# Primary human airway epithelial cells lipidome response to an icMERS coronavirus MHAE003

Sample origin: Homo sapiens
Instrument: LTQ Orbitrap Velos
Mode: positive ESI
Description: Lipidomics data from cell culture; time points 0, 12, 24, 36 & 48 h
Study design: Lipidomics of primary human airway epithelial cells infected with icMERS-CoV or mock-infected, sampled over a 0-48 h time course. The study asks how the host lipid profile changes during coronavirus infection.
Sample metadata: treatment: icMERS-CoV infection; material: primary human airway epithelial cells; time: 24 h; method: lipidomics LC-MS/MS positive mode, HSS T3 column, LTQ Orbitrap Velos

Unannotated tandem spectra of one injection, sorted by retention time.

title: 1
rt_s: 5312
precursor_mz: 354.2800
m_z: [103.1281, 175.2072, 294.3488]
y: [999, 803, 45]

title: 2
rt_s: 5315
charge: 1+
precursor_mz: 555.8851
m_z: [371.3717, 470.4135, 471.3909, 479.4163, 481.4505, 495.5123, 496.4135, 497.6669, 498.5945, 509.5900, 511.5279, 512.4465, 519.5265, 520.5790, 521.8629, 537.4855, 538.6324, 539.6250]
y: [388, 121, 222, 72, 65, 354, 125, 197, 84, 64, 99, 83, 81, 127, 72, 494, 999, 856]

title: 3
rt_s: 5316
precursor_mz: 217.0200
m_z: [79.0581, 117.1496, 118.1000, 129.0789, 130.0418, 135.0874, 142.1833, 147.1534, 159.1472, 159.8795, 161.1434, 166.9459, 173.2040, 174.1899, 175.1398, 176.1615, 189.2306, 200.1949]
y: [160, 165, 197, 100, 181, 238, 144, 274, 144, 133, 542, 165, 646, 395, 891, 999, 422, 622]

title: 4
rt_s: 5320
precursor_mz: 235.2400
m_z: [108.1180, 138.1676, 138.9533, 152.0706, 153.1304, 174.1762, 177.2162, 178.2266, 180.2056, 193.1007, 217.2679]
y: [41, 994, 97, 98, 296, 96, 67, 621, 72, 999, 805]

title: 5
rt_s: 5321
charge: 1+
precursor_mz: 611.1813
m_z: [149.0449, 167.0555, 221.0845, 222.0849, 223.0803, 239.0945, 281.0515, 285.0096, 286.0098, 287.0064, 299.0624, 301.0596, 355.0702, 356.0707, 357.0676, 402.9815, 417.0343, 420.9934]
y: [231, 80, 242, 93, 110, 171, 97, 294, 116, 184, 177, 150, 614, 383, 999, 111, 112, 81]

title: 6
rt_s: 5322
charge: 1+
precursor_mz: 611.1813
m_z: [283.1597, 355.1872, 356.2346, 357.1775, 373.2228, 527.3530, 552.2131, 553.1033, 579.2077, 594.0237, 594.9635, 595.7665]
y: [48, 558, 361, 999, 55, 87, 112, 44, 87, 137, 160, 107]

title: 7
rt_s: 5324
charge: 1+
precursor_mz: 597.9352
m_z: [341.4179, 345.3450, 457.4679, 512.5146, 513.2192, 522.2591, 537.7875, 538.7614, 539.7706, 541.5782, 553.3803, 556.5669, 562.5858, 568.6156, 579.6542, 580.6165, 581.6285, 589.6881]
y: [77, 86, 77, 147, 425, 94, 798, 333, 179, 134, 139, 88, 148, 186, 660, 999, 584, 74]

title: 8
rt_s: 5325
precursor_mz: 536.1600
m_z: [149.0448, 167.0554, 221.0840, 223.0633, 281.0510, 299.0616, 320.9194, 322.9141, 341.0175, 344.9761, 358.8436, 359.0282, 415.0363, 417.8571, 434.8606, 451.8625, 476.8700, 503.1071]
y: [388, 135, 90, 88, 533, 999, 137, 74, 65, 137, 86, 156, 505, 360, 67, 102, 782, 70]

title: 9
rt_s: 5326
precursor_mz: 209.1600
m_z: [123.9138, 149.0862, 151.1398, 152.1916, 167.2016, 191.1354]
y: [71, 596, 118, 293, 429, 999]

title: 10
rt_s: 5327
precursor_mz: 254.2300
m_z: [98.0374, 139.1836, 140.1250, 152.1791, 168.2130, 169.1213, 170.1959, 171.1944, 179.1930, 182.9183, 184.1725, 192.1481, 198.2386, 199.2570, 211.2460, 212.2678, 225.0414, 226.2528]
y: [65, 953, 336, 999, 182, 107, 52, 68, 516, 142, 90, 42, 78, 85, 361, 481, 44, 57]

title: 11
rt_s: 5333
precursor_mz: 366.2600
m_z: [111.1165, 130.9608, 140.1065, 154.1199, 164.1128, 171.1241, 225.1823, 266.9893, 268.3014, 281.7805, 301.9124]
y: [158, 154, 179, 999, 171, 169, 154, 158, 258, 147, 133]

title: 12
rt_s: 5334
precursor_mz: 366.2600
m_z: [117.1025, 154.1918, 192.0285, 223.0260, 249.2017, 266.3057, 282.3325, 306.3426, 307.3774, 308.2940, 309.2946, 319.2861, 321.3005, 323.1903, 324.2870, 329.3138, 338.6640, 349.3924]
y: [163, 588, 124, 196, 132, 178, 313, 980, 294, 228, 483, 190, 194, 155, 289, 144, 250, 999]

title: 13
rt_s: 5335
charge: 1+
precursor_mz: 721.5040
m_z: [184.2296, 581.0271, 595.5062, 597.6713, 618.9144, 623.6891, 635.5735, 636.4652, 637.2074, 661.4684, 662.2522, 663.7366, 677.6653, 678.9691, 685.5420, 703.1422, 703.9941, 704.9169]
y: [805, 324, 530, 647, 232, 348, 336, 451, 343, 829, 455, 781, 328, 228, 258, 998, 908, 999]

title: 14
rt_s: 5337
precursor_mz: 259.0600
m_z: [157.1431, 158.1178, 162.1448, 162.8687, 185.2148, 200.2111, 229.2845, 232.0673, 241.1858]
y: [67, 52, 999, 125, 569, 194, 328, 90, 619]

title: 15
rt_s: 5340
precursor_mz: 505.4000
m_z: [283.1422, 343.2134, 388.4067, 417.4278, 420.4588, 421.3440, 423.3937, 445.4012, 446.3732, 447.4093, 448.3154, 449.4673, 461.5293, 463.3295, 469.5670, 470.4536, 488.6824, 497.2680]
y: [421, 237, 250, 287, 540, 486, 422, 754, 276, 735, 285, 301, 260, 279, 302, 343, 999, 656]

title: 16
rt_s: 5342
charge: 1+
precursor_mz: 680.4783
m_z: [146.9880, 166.1262, 184.0717, 301.9209, 323.3291, 324.3323, 362.0822, 366.0518, 416.9824, 434.9398, 518.5873, 648.5754]
y: [565, 455, 999, 563, 757, 792, 522, 549, 503, 481, 484, 531]

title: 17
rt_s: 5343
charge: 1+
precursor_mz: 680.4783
m_z: [324.7241, 537.4359, 539.5693, 595.3932, 596.2117, 606.8325, 619.8370, 620.6116, 621.4860, 622.4796, 623.9852, 624.6564, 636.6071, 637.7570, 645.4223, 662.7202, 663.6870, 664.6946]
y: [103, 90, 75, 371, 158, 148, 143, 157, 71, 268, 170, 247, 70, 83, 140, 999, 656, 152]

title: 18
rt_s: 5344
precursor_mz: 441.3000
m_z: [171.2065, 227.2852, 283.3061, 287.6836, 301.2717, 311.3867, 315.3506, 316.3748, 335.3317, 341.3973, 356.2495, 365.3044, 383.3521, 384.3349, 385.3813, 399.3913, 406.4567, 422.7041]
y: [207, 210, 441, 222, 200, 212, 999, 266, 183, 159, 283, 156, 498, 247, 296, 596, 224, 333]

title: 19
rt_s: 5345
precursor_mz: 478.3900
m_z: [102.1278, 304.9043, 322.9144, 359.8405, 360.8383, 418.8555, 419.8522]
y: [43, 138, 300, 42, 300, 214, 999]

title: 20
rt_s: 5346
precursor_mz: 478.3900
m_z: [282.2523, 336.0814, 337.4131, 371.3437, 390.3227, 393.3450, 394.0782, 405.4176, 418.3121, 419.2569, 420.2790, 421.3645, 425.4248, 433.3685, 434.3509, 435.4463, 436.3633, 459.7467]
y: [308, 251, 264, 302, 323, 397, 430, 388, 999, 590, 939, 908, 269, 564, 264, 554, 447, 846]

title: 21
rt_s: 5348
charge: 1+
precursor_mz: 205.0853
m_z: [60.0114, 105.1273, 119.1479, 147.0152, 163.0717, 164.1366, 169.2155, 174.1455, 177.1830, 188.2324]
y: [187, 51, 43, 83, 999, 165, 76, 95, 133, 377]

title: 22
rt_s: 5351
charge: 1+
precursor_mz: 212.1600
m_z: [99.9855, 126.1580, 139.1331, 140.1471, 141.0463, 151.1985, 152.1956, 155.1819]
y: [326, 351, 189, 836, 143, 60, 370, 999]

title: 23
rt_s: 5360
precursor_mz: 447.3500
m_z: [99.0875, 141.1117, 149.0276, 235.2382, 289.2370, 307.2028, 387.3008, 389.3903, 429.4618, 431.3293]
y: [122, 676, 81, 89, 999, 347, 68, 92, 287, 381]

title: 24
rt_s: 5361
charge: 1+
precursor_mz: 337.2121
m_z: [140.1494, 178.2072, 179.0848, 181.2274, 197.1459, 209.2316, 219.1943, 249.2757, 251.9132, 253.1516, 279.3012, 291.3471, 293.3199, 294.3189, 295.2884, 309.3325, 320.3895, 328.9292]
y: [171, 148, 590, 185, 195, 164, 157, 181, 434, 328, 562, 613, 383, 293, 538, 346, 999, 146]

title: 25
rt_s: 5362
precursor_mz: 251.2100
m_z: [154.1914, 175.1925, 179.2213, 180.2310, 191.2171]
y: [999, 70, 252, 94, 147]

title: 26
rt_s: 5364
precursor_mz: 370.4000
m_z: [195.2036, 227.2674, 244.2216, 254.1250, 270.2490, 285.2298, 286.1342, 294.3307, 302.3083, 309.6939, 310.2940, 311.2097, 312.3692, 313.2197, 314.2518, 328.3527, 329.2253, 361.8163]
y: [301, 128, 155, 176, 109, 759, 212, 114, 106, 284, 999, 302, 522, 225, 267, 419, 685, 108]

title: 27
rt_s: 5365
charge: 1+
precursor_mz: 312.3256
m_z: [154.1484, 166.8005, 183.0967, 193.2333, 227.1269, 239.2634, 253.1002, 254.2268, 255.1664, 276.3395, 295.3105]
y: [53, 52, 43, 61, 999, 81, 118, 154, 75, 138, 409]

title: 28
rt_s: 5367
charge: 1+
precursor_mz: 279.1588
m_z: [149.1237, 205.1149, 205.9121]
y: [145, 999, 107]

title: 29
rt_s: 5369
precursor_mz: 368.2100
m_z: [132.0872, 308.2764, 310.3318]
y: [999, 49, 62]

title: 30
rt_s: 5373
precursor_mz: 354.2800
m_z: [103.1303, 118.1496, 175.1089, 337.3772]
y: [999, 471, 640, 409]

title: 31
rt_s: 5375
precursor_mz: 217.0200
m_z: [139.0668, 140.1076, 141.1139, 142.0582, 143.1705, 155.2033, 157.1528, 158.1030, 159.0552, 160.0645, 173.1709, 175.2166, 176.1684, 176.9470, 185.0193, 189.2439, 199.2329, 200.2304]
y: [65, 145, 86, 67, 104, 126, 999, 235, 74, 62, 160, 211, 343, 133, 94, 119, 812, 280]

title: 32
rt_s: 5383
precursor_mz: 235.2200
m_z: [109.1479, 112.0400, 132.1294, 132.8601, 138.0975, 138.9314, 140.0569, 143.0522, 161.2097, 161.8351, 176.1646, 177.1622, 189.1235, 191.1330, 193.1839, 194.1498, 206.2264, 217.2602]
y: [46, 125, 605, 71, 967, 105, 43, 49, 51, 45, 172, 235, 97, 104, 990, 63, 62, 999]

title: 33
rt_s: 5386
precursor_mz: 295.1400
m_z: [157.1996, 177.1900, 179.1747, 181.2047, 193.1704, 197.1889, 198.1425, 211.1812, 237.2760, 239.2421, 249.2991, 277.2806]
y: [40, 47, 88, 396, 99, 84, 58, 60, 170, 61, 67, 999]

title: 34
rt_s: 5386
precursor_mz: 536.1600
m_z: [149.0447, 167.0553, 221.0841, 223.0632, 239.0941, 281.0509, 299.0615, 320.9190, 322.9142, 341.0167, 344.9762, 358.8435, 359.0282, 415.0362, 417.8568, 451.8613, 476.8697, 503.1071]
y: [374, 141, 89, 90, 50, 538, 999, 96, 47, 72, 116, 53, 158, 519, 264, 66, 604, 80]

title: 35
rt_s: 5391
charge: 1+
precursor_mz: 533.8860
m_z: [95.0452, 195.1800, 296.7833, 301.8167, 355.1930, 389.9250, 415.8499, 419.4278, 421.8250, 458.0525, 474.8684]
y: [291, 331, 431, 364, 373, 333, 794, 356, 411, 381, 999]

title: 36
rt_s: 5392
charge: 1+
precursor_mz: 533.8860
m_z: [203.0071, 361.4175, 392.3027, 413.7036, 422.0601, 436.7393, 446.7086, 449.1675, 471.4613, 474.5287, 475.2328, 476.7134, 490.2892, 492.2197, 492.9637, 507.6089, 515.7900, 516.5801]
y: [169, 128, 105, 102, 104, 103, 113, 176, 339, 282, 172, 358, 100, 96, 104, 241, 999, 298]

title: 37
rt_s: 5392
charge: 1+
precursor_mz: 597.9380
m_z: [313.8002, 344.2291, 387.8047, 418.5054, 472.7245, 495.8319, 513.2780, 514.0090, 523.8262, 535.5096, 537.6868, 545.6291, 563.6228, 567.5336, 570.6243, 579.6190, 580.7558, 581.7833]
y: [123, 115, 138, 135, 145, 110, 252, 223, 148, 277, 176, 138, 300, 104, 104, 798, 999, 543]

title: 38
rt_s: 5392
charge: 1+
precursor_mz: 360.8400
m_z: [104.0762, 209.2664, 214.2653, 243.1408, 249.1563, 275.8476, 283.2439, 293.3597, 299.3640, 301.2266, 302.9841, 305.3665, 320.2893, 326.2673, 329.3451, 331.8738, 343.3662, 344.3288]
y: [70, 118, 69, 75, 90, 264, 155, 67, 55, 434, 434, 160, 113, 103, 165, 78, 999, 161]

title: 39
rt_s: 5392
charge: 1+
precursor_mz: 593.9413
m_z: [98.9222, 145.9676, 188.0244, 198.0426, 224.2515, 310.3098, 327.3393, 360.8319, 380.8908, 468.8001, 491.5117, 495.8084, 542.3622, 545.8797]
y: [252, 276, 326, 276, 318, 999, 574, 399, 296, 307, 280, 337, 336, 399]

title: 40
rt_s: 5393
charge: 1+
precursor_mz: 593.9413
m_z: [240.0179, 265.3200, 266.8977, 309.3678, 311.3218, 355.4274, 409.3248, 419.9819, 488.2757, 509.2413, 534.0125, 534.9363, 535.8298, 548.6285, 575.7708, 576.7241, 577.5895, 584.9764]
y: [93, 90, 79, 465, 134, 79, 88, 118, 87, 136, 442, 222, 131, 164, 725, 999, 129, 96]

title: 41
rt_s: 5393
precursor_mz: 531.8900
m_z: [275.2498, 291.2995, 345.3431, 346.3397, 376.3771, 411.2941, 413.9879, 429.4901, 447.4026, 471.3970, 472.4984, 473.5099, 474.5432, 484.7094, 513.6671, 514.7572, 515.5814, 523.4757]
y: [200, 320, 893, 240, 277, 159, 297, 240, 571, 232, 192, 244, 236, 144, 999, 909, 580, 179]

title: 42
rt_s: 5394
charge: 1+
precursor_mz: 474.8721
m_z: [263.2845, 335.6635, 357.2224, 363.3216, 372.4388, 376.7168, 389.3356, 390.1390, 400.4173, 414.4027, 415.3823, 418.4017, 419.4184, 430.5041, 439.3669, 456.5179, 457.4394, 458.2878]
y: [151, 178, 198, 159, 125, 167, 245, 362, 147, 146, 404, 333, 577, 162, 126, 591, 999, 486]

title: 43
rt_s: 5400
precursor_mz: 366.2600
m_z: [154.1968, 213.2656, 221.2031, 254.2985, 260.0591, 283.9626, 294.3412, 303.2368, 306.3326, 307.3347, 308.3684, 309.3362, 310.8587, 325.2357, 331.4058, 332.3547, 337.1997, 349.4197]
y: [366, 190, 223, 224, 110, 184, 268, 118, 651, 183, 223, 227, 226, 135, 343, 158, 202, 999]

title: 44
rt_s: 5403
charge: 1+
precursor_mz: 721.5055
m_z: [184.1982, 580.8049, 595.6222, 597.7563, 598.7323, 606.6247, 631.1910, 636.4287, 637.1288, 661.1442, 661.9847, 663.6265, 664.6394, 677.5365, 678.9375, 703.2467, 703.9657, 704.7942]
y: [633, 199, 497, 529, 229, 155, 190, 448, 158, 533, 430, 425, 265, 338, 238, 580, 999, 657]
